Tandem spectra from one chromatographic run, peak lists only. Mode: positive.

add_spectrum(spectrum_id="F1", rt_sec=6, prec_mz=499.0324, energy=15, peaks=[(401.7667, 1000), (69.9928, 697), (357.6904, 605), (486.2307, 487), (353.1869, 370), (366.3838, 370), (383.3233, 361), (222.8324, 353), (315.3651, 328), (322.9868, 328), (423.6954, 328), (351.9291, 319), (357.0253, 319), (389.4066, 302)])

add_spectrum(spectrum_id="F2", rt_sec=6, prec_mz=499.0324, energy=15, peaks=[(366.8062, 1000), (474.1986, 736), (441.3219, 500), (493.1257, 431), (473.6527, 403), (421.1537, 361), (200.9572, 347), (448.0462, 347), (430.2495, 319), (464.4320, 292), (331.7333, 264), (369.9833, 264), (447.7612, 236), (338.9443, 222)])

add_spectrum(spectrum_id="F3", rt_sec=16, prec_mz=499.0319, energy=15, peaks=[(192.8388, 1000), (408.8490, 643), (473.3358, 623), (339.9481, 612), (434.3387, 602), (490.4086, 592), (223.0217, 541), (375.3332, 521), (367.1140, 428), (423.8088, 357), (401.1135, 347), (258.1523, 337), (135.0715, 296), (374.3816, 296)])

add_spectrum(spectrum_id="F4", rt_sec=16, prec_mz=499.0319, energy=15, peaks=[(238.9362, 1000), (369.1123, 553), (469.7807, 436), (421.1981, 330), (170.0220, 319), (320.1385, 298), (442.2111, 277), (454.1478, 266), (351.9967, 255), (353.8570, 245), (404.7308, 245), (302.9265, 234), (363.1589, 223), (288.2536, 213)])

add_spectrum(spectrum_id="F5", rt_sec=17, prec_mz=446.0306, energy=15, peaks=[(86.1182, 1000), (370.3362, 912), (298.3738, 868), (154.0251, 769), (420.6547, 769), (303.9698, 648), (423.3196, 648), (436.1187, 583), (350.9355, 461), (432.8961, 461), (383.3241, 439), (297.1924, 428), (375.8697, 396), (214.0307, 385)])

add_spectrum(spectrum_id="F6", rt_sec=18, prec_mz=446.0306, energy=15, peaks=[(321.2449, 1000), (412.1807, 756), (394.6553, 461), (139.1178, 304), (360.1848, 296), (418.7937, 287), (438.3708, 130), (319.1039, 122)])

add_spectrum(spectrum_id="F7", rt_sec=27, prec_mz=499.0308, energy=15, peaks=[(152.1507, 1000), (478.6791, 680), (452.7212, 648), (451.5397, 578), (428.8293, 555), (282.0661, 531), (425.8313, 469), (189.0617, 438), (465.9723, 430), (173.8172, 375), (460.8978, 367), (352.3077, 352), (430.8614, 336), (216.8924, 320)])

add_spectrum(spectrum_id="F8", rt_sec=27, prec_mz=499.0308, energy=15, peaks=[(437.8198, 1000), (190.1427, 517), (413.4527, 331), (446.2569, 271), (216.2676, 263), (459.2224, 254), (426.7862, 246), (448.6985, 237), (404.3076, 195), (183.8220, 178), (340.0285, 178), (351.8847, 178), (465.1047, 178), (276.8959, 161)])

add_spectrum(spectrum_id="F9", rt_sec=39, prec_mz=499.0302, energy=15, peaks=[(304.7074, 1000), (357.8273, 987), (414.8002, 961), (318.8643, 833), (392.9782, 833), (371.1536, 808), (413.2925, 795), (243.8156, 769), (374.9023, 680), (260.1255, 654), (395.1097, 628), (52.8990, 615), (424.4579, 615), (426.1047, 615)])

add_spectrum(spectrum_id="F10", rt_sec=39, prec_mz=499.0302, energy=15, peaks=[(193.8434, 1000), (306.1279, 758), (207.1137, 682), (237.1419, 682), (326.2460, 591), (468.7679, 561), (156.9470, 515), (350.7758, 485), (476.8676, 455), (341.7394, 348), (266.1887, 303), (316.8124, 303), (308.3307, 288), (294.3607, 273)])

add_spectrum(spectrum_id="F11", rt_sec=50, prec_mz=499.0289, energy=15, peaks=[(456.1925, 1000), (121.9871, 905), (371.4103, 905), (491.4431, 905), (193.0135, 873), (460.2581, 857), (401.1030, 810), (338.7729, 778), (143.8847, 746), (109.9648, 730), (452.0903, 730), (125.8612, 683), (276.8880, 683), (452.8764, 667)])

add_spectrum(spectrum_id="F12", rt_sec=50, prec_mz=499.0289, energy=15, peaks=[(424.4045, 1000), (401.3439, 865), (363.7334, 798), (436.0783, 652), (467.5274, 607), (355.3011, 506), (445.4062, 494), (304.0084, 483), (421.2078, 461), (468.8013, 360), (107.0773, 326), (370.7873, 326), (469.5425, 315), (410.1041, 292)])

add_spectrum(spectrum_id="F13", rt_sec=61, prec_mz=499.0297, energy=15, peaks=[(432.0793, 1000), (230.1811, 657), (319.8100, 579), (372.8942, 549), (306.1112, 510), (154.8573, 500), (483.9439, 500), (388.7775, 480), (392.8816, 480), (303.3137, 451), (269.1902, 441), (494.7434, 431), (218.1799, 412), (438.8186, 402)])

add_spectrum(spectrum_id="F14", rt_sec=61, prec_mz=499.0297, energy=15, peaks=[(483.8315, 1000), (371.8685, 947), (445.4809, 702), (321.8123, 631), (472.3746, 456), (140.9457, 386), (304.0031, 386), (400.7180, 386), (182.1769, 351), (287.0313, 298)])

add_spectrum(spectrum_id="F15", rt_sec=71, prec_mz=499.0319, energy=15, peaks=[(295.9797, 1000), (283.7711, 742), (429.8336, 625), (434.2523, 508), (369.7713, 433), (381.4684, 426), (415.0320, 385), (240.7337, 357), (113.9591, 350), (297.6869, 343), (412.1973, 336), (434.3102, 336), (312.9788, 330), (461.3262, 323)])

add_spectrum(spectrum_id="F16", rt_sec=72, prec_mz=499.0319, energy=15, peaks=[(278.8426, 1000), (255.8282, 988), (458.9223, 554), (478.6731, 434), (181.0265, 410), (404.3091, 374), (416.0146, 349), (216.0943, 325), (324.2998, 289), (219.8626, 277), (454.3415, 277), (271.9860, 253), (425.2687, 253), (318.1821, 241)])

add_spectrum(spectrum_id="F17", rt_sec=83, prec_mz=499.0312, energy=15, peaks=[(318.1947, 1000), (489.4632, 926), (455.7676, 876), (216.0372, 815), (374.8742, 815), (479.0846, 778), (431.7168, 766), (492.5165, 716), (217.8120, 704), (409.0603, 667), (200.0727, 629), (121.1623, 568), (305.0826, 543), (432.8871, 519)])

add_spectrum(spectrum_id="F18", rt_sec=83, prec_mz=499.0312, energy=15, peaks=[(398.2104, 1000), (371.4489, 960), (440.7136, 487), (460.8069, 474), (339.8795, 408), (332.1075, 342), (314.9082, 316), (383.3671, 316), (327.8277, 303), (483.1048, 276), (424.9345, 263), (273.2928, 250), (332.7525, 250), (168.8642, 211)])

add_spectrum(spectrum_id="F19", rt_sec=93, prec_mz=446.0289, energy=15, peaks=[(442.3101, 1000), (278.7744, 977), (252.2930, 953), (427.1451, 946), (415.1822, 847), (233.0976, 835), (196.0780, 776), (137.8509, 706), (348.0013, 647), (416.7610, 635), (344.8945, 588), (363.1301, 588), (218.7544, 471), (427.1522, 462)])

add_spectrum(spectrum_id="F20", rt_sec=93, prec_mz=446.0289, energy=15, peaks=[(253.9085, 1000), (343.8985, 966), (306.3140, 796), (210.8352, 661), (277.9583, 661), (422.2623, 458), (425.8531, 458), (434.0564, 441), (377.0378, 424), (273.0143, 407), (277.0081, 407), (283.0355, 407), (311.7909, 407), (384.9378, 390)])

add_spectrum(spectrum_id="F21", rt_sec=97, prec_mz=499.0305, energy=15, peaks=[(422.3658, 1000), (304.9326, 986), (259.7581, 972), (372.3630, 972), (51.0478, 930), (186.2068, 887), (497.3438, 789), (259.2096, 774), (227.1352, 761), (285.7441, 747), (301.7427, 690), (109.8732, 662), (99.9905, 648), (181.9902, 648)])

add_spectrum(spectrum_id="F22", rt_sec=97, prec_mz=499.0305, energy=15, peaks=[(490.2663, 1000), (450.8930, 708), (156.0280, 662), (486.7241, 646), (201.9477, 600), (342.9134, 584), (339.3199, 523), (397.1560, 508), (314.0506, 492), (379.7654, 369), (303.1472, 292), (336.2053, 231), (344.8845, 231)])

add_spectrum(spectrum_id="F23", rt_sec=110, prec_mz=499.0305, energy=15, peaks=[(311.0824, 1000), (373.3130, 987), (93.8731, 975), (71.0551, 949), (153.8698, 936), (433.0506, 911), (286.8913, 823), (496.7897, 785), (416.5036, 747), (411.8590, 709), (469.5111, 646), (145.9371, 633), (324.0559, 633), (426.7315, 620)])

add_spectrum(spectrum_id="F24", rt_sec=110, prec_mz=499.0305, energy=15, peaks=[(94.9126, 1000), (335.6557, 690), (363.9934, 676), (346.8410, 634), (432.0462, 535), (223.0818, 479), (180.0889, 408), (219.0834, 408), (491.8213, 310), (121.1496, 296), (490.4453, 296), (60.0149, 268), (183.1509, 225), (380.0546, 225)])

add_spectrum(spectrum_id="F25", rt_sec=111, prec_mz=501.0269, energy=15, peaks=[(386.0796, 1000), (433.2365, 563), (192.8968, 497), (487.7000, 411), (135.0666, 397), (359.0544, 391), (252.7555, 364), (335.3180, 338), (414.0348, 338), (260.0062, 331), (177.0380, 324), (57.9513, 305), (361.3678, 305), (332.2060, 292)])

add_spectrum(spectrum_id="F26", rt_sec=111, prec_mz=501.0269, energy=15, peaks=[(354.7032, 1000), (189.8143, 957), (233.0107, 797), (367.0695, 753), (162.8064, 739), (355.1699, 739), (81.0318, 580), (426.8756, 551), (494.6542, 478), (222.0273, 464), (266.2790, 420), (472.7102, 406), (430.3580, 391), (254.9212, 319)])

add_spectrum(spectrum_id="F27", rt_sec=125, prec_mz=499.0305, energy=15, peaks=[(389.8318, 1000), (371.9627, 876), (292.1825, 664), (321.0995, 533), (475.1174, 474), (495.4175, 438), (352.1158, 394), (216.8333, 372), (397.7832, 343), (169.1342, 336), (220.9495, 299), (333.3365, 299), (401.1251, 299), (325.1408, 292)])

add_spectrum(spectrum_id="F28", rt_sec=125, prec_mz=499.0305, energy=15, peaks=[(427.2253, 1000), (227.2180, 750), (211.8302, 541), (432.9753, 444), (318.3491, 387), (427.1901, 331), (494.8502, 331), (218.2529, 250), (382.3053, 218), (481.4916, 177), (254.1926, 161), (393.2371, 153), (404.3018, 145), (222.0676, 121)])

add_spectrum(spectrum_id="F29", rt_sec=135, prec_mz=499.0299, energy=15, peaks=[(220.7895, 1000), (492.6841, 851), (491.5929, 776), (404.2580, 716), (482.5821, 657), (435.7292, 642), (414.2528, 567), (419.0798, 552), (455.3572, 552), (227.0280, 552), (90.9312, 537), (379.8141, 522), (417.8415, 522), (336.1044, 492)])

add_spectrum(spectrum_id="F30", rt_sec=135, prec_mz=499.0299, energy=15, peaks=[(314.6940, 1000), (329.3111, 583), (378.3886, 450), (436.9835, 428), (468.9451, 374), (329.0662, 363), (463.4186, 319), (436.5051, 308), (415.3834, 275), (477.6985, 275), (234.1065, 218), (123.9751, 209), (347.0293, 176), (235.9571, 165)])

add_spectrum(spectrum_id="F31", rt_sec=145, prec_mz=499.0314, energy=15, peaks=[(378.0242, 1000), (333.2838, 538), (309.8392, 455), (391.9167, 439), (419.7047, 439), (202.9284, 371), (347.2217, 371), (427.7794, 371), (205.0280, 364), (144.0559, 356), (484.2845, 356), (344.9013, 311), (460.3138, 311), (398.0654, 303)])

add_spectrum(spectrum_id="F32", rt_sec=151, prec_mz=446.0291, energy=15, peaks=[(100.1250, 1000), (144.8936, 747), (189.0092, 735), (253.7735, 699), (392.4787, 687), (111.0815, 650), (275.0850, 639), (247.8504, 626), (264.3289, 614), (158.0804, 554), (221.7473, 530), (410.1279, 506), (172.0239, 482), (179.0356, 470)])

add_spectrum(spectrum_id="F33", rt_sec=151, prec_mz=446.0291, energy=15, peaks=[(372.2052, 1000), (250.0007, 881), (426.0886, 786), (371.8975, 690), (237.7740, 619), (390.8314, 452), (370.1967, 405), (111.9522, 381)])

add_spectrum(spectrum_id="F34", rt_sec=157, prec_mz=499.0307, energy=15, peaks=[(482.1252, 1000), (337.2421, 710), (219.8108, 630), (379.2603, 630), (263.2133, 620), (306.8469, 590), (448.2312, 480), (386.1241, 460), (285.2569, 450), (328.9247, 450), (389.9372, 410), (377.9296, 400), (461.0659, 390), (370.0697, 380)])

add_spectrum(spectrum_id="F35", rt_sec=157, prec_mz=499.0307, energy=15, peaks=[(443.8784, 1000), (185.9746, 784), (433.0616, 622), (422.1622, 604), (379.8977, 487), (212.7866, 450), (339.2593, 378), (482.1323, 333), (142.0037, 297), (287.8392, 297), (449.1711, 297), (335.0096, 279), (232.0311, 270), (417.9576, 261)])

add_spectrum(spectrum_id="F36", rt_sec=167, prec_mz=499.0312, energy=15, peaks=[(406.4649, 1000), (197.8587, 542), (423.9072, 514), (466.8489, 467), (172.1079, 458), (445.0616, 439), (451.5503, 439), (213.1717, 430), (243.2166, 421), (103.1165, 402), (457.8565, 402), (146.0402, 383), (329.7491, 374), (333.3866, 374)])

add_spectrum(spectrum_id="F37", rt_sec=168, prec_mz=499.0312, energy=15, peaks=[(251.8277, 1000), (163.9249, 974), (456.2392, 769), (232.9142, 767), (79.0154, 744), (399.3768, 564), (312.3678, 487), (408.7751, 410), (290.1822, 385)])

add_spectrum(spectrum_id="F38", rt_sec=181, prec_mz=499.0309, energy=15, peaks=[(285.1761, 1000), (362.6543, 971), (114.8546, 558), (378.4011, 529), (320.3871, 510), (274.0823, 500), (423.9095, 481), (378.4592, 452), (160.8873, 404), (438.1532, 404), (144.9171, 375), (238.0815, 375), (475.3558, 356), (334.2296, 346)])

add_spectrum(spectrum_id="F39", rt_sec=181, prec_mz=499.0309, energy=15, peaks=[(337.0970, 1000), (102.0109, 959), (430.8825, 838), (417.3472, 824), (241.0059, 648), (56.0581, 608), (379.9428, 514), (455.4015, 514), (370.8171, 500), (418.4267, 500), (484.9803, 473), (123.1422, 416), (333.9344, 406), (252.1097, 392)])

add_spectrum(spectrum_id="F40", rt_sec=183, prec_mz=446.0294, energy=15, peaks=[(180.0609, 1000), (345.4164, 679), (318.2202, 628), (351.9714, 564), (251.9259, 450), (278.2081, 450), (358.1713, 428), (68.8944, 414), (409.1938, 407), (249.1099, 393), (205.0339, 371), (278.1318, 300), (370.8725, 286), (423.9034, 286)])

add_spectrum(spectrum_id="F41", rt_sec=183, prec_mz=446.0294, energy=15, peaks=[(237.1209, 1000), (57.8958, 888), (385.8346, 673), (155.1446, 655), (125.8466, 636), (204.9936, 582), (443.7495, 563), (436.7655, 436), (272.2246, 418), (414.9950, 400)])

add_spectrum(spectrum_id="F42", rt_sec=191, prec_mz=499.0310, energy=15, peaks=[(388.7867, 1000), (91.0379, 833), (392.3890, 811), (480.4068, 745), (369.6724, 667), (311.0378, 656), (345.3488, 645), (353.9145, 600), (119.1403, 544), (392.1173, 544), (425.9372, 522), (442.8220, 489), (402.2473, 444), (223.0870, 433)])

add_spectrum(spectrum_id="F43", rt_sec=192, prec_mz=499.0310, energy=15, peaks=[(346.7982, 1000), (156.0043, 969), (364.3002, 609), (362.2419, 453), (405.6579, 422), (318.8990, 375), (410.2945, 359), (283.0352, 328), (299.6714, 328), (331.0054, 312), (467.8983, 312), (197.0037, 297), (285.0344, 250), (179.0315, 234)])

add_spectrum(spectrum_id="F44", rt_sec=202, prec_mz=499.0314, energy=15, peaks=[(458.5004, 1000), (269.9973, 893), (429.9566, 814), (109.9591, 747), (349.7619, 747), (327.9993, 720), (321.8321, 680), (346.2240, 653), (493.0529, 640), (176.7908, 627), (243.1747, 614), (494.6509, 600), (126.9745, 547), (394.8817, 520)])

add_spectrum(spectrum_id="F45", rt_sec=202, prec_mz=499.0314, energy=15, peaks=[(381.7270, 1000), (298.9163, 812), (128.1377, 667), (378.9713, 507), (370.7101, 493), (375.3460, 493), (485.7123, 478), (320.7908, 435), (216.0712, 391), (328.9211, 362), (187.9639, 319), (341.7430, 275), (433.9381, 261), (393.0263, 246)])

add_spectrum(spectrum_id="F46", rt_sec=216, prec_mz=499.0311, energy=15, peaks=[(197.9921, 1000), (250.9637, 643), (468.3859, 643), (443.8471, 616), (308.9974, 607), (289.0984, 544), (494.8867, 500), (139.1034, 473), (370.8377, 464), (371.0271, 438), (375.8249, 393), (310.3222, 384), (494.2045, 384), (263.1718, 375)])

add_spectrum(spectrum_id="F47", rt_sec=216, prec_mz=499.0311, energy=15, peaks=[(490.6972, 1000), (221.7571, 294), (453.4143, 281), (444.2515, 154), (407.6981, 131), (156.0771, 113), (249.8797, 109), (271.1042, 100), (248.0892, 95), (264.8603, 95), (415.9895, 91), (203.1620, 72), (270.9349, 68), (337.7253, 63)])

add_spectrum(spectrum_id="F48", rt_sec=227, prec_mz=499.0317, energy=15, peaks=[(424.8578, 1000), (358.0660, 643), (306.3369, 602), (489.5454, 561), (157.8459, 541), (240.2863, 531), (279.8633, 479), (257.8340, 469), (417.7187, 469), (431.2945, 449), (384.0976, 398), (161.9388, 388), (252.0822, 377), (122.9708, 357)])

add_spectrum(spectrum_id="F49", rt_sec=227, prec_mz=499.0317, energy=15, peaks=[(425.7922, 1000), (489.7715, 865), (445.9020, 797), (491.8985, 500), (290.9800, 459), (388.9102, 432), (463.9366, 432), (422.6502, 392), (437.9442, 378), (454.2712, 338), (479.3604, 311), (329.6905, 297), (296.1635, 284), (417.3680, 257)])

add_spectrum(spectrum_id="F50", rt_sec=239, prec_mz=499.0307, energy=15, peaks=[(217.5334, 1000), (118.7046, 487), (180.1809, 432), (405.5137, 432)])

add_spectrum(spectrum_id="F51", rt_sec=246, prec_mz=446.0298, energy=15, peaks=[(396.8182, 1000), (108.0279, 891), (251.2130, 880), (392.8070, 685), (302.7694, 663), (270.9619, 609), (248.7833, 587), (350.6955, 500), (110.8551, 467), (209.2613, 467), (90.0957, 457), (375.6801, 457), (239.8393, 424), (77.0451, 402)])

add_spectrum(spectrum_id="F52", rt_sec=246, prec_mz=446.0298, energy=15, peaks=[(254.9807, 1000), (177.0357, 645), (241.7759, 605), (352.9317, 513), (186.0025, 500), (93.0276, 434), (337.0086, 395), (156.0570, 329), (337.7634, 263), (155.0154, 237), (357.0894, 211), (161.8063, 197)])

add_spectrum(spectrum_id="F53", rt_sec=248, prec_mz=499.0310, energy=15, peaks=[(300.0047, 1000), (422.3194, 931), (324.7368, 892), (143.0735, 755), (214.1156, 706), (241.9879, 667), (188.9161, 657), (395.1329, 598), (421.9543, 549), (66.9295, 529), (369.4155, 520), (447.9953, 471), (191.1537, 461), (399.3978, 441)])

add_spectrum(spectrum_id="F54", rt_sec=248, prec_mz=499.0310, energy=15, peaks=[(348.7689, 1000), (186.8220, 540), (292.2910, 540), (258.9642, 492), (449.3611, 476), (396.4610, 428), (284.8995, 333), (181.0311, 317), (198.9454, 302), (357.7545, 222)])

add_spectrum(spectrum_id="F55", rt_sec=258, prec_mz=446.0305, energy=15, peaks=[(238.2694, 1000), (405.7661, 805), (308.7725, 618), (307.6810, 528), (86.0651, 463), (442.9350, 431), (284.7881, 415), (154.9075, 382), (385.4071, 374), (416.3087, 342), (207.9074, 317), (404.4278, 317), (258.2808, 285), (411.1607, 285)])

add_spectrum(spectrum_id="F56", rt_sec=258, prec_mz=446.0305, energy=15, peaks=[(227.9411, 1000), (155.9167, 694), (323.3695, 653), (326.3821, 653), (179.1599, 633), (356.7683, 633), (398.0948, 612), (291.8203, 611), (174.9653, 551), (320.8535, 551), (369.9965, 551), (443.7771, 510), (309.1321, 490), (158.9407, 388)])

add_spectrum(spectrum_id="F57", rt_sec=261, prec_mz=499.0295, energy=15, peaks=[(359.1774, 1000), (273.9643, 516), (435.2930, 509), (276.0489, 453), (421.1348, 453), (277.3392, 385), (280.7798, 379), (365.8187, 348), (369.8683, 304), (242.2804, 292), (362.9593, 267), (490.9794, 255), (301.3039, 242), (389.3330, 242)])

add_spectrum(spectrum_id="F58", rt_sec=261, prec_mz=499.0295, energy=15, peaks=[(76.0088, 1000), (449.2497, 985), (271.1393, 894), (312.3024, 864), (429.4778, 667), (469.9235, 576), (327.0548, 515), (354.0277, 500), (413.9638, 379), (409.1200, 364), (206.9488, 333), (444.9761, 288), (308.8144, 258), (110.0915, 242)])

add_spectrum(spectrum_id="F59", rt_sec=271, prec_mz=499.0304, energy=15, peaks=[(182.2141, 1000), (120.0219, 479), (332.2308, 421), (385.8949, 345), (440.4686, 339), (413.0851, 327), (455.8982, 322), (496.9803, 322), (494.0707, 304), (292.2842, 281), (234.1733, 263), (460.8315, 263), (468.9508, 263), (392.3987, 257)])

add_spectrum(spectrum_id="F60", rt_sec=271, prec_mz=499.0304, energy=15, peaks=[(286.1338, 1000), (351.8409, 904), (396.0820, 904), (379.9626, 846), (435.1752, 750), (328.2556, 731), (223.0282, 615), (131.9980, 500), (382.2639, 481), (176.9391, 461), (316.0676, 461), (139.9044, 423), (287.9910, 404), (185.9842, 308)])

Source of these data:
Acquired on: Waters SYNAPT G2-S
